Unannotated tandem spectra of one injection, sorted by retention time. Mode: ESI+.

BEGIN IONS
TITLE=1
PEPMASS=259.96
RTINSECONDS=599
185.47 488
198.92 441
199.91 651
203.93 480
208.96 565
216.94 999
218.93 976
229.41 550
234.94 875
254.95 542
END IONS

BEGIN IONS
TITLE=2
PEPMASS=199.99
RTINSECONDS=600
116.93 260
120.95 774
138.96 475
140.96 823
141.96 304
153.96 274
156.97 543
158.97 524
174.98 617
176.98 999
END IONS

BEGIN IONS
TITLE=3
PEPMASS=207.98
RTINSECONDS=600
83.48 520
120.96 999
138.99 414
145.00 439
147.94 447
156.97 641
166.95 593
173.97 414
174.98 641
194.90 422
END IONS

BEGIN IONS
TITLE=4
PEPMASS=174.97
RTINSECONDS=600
61.79 380
97.96 449
113.97 341
124.97 434
132.74 395
133.94 372
133.98 441
138.95 999
152.07 426
154.95 364
END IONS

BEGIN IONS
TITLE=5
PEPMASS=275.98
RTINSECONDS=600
168.92 269
177.92 348
180.92 352
181.92 274
183.91 604
188.53 287
198.93 521
216.94 999
234.95 721
270.93 317
END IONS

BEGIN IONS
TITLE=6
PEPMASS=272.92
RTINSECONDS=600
140.93 366
146.90 346
182.93 359
186.94 353
189.15 366
198.93 771
216.94 999
234.95 829
243.59 340
247.45 359
END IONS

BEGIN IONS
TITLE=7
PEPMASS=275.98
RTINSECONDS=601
49.67 143
161.88 143
165.90 197
178.92 192
183.91 213
198.93 866
216.62 190
216.94 277
234.95 999
239.46 151
END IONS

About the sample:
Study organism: Actinomyces
Acquired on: maXis
Study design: Fractions of extracts from 39 marine-derived actinomycete bacterial strains were analysed by LC-MS for natural product discovery. Solvent blanks are interspersed between samples. No experimental comparison is designed.
Project: ICBG Stuffs Upload
Keywords: proteomics
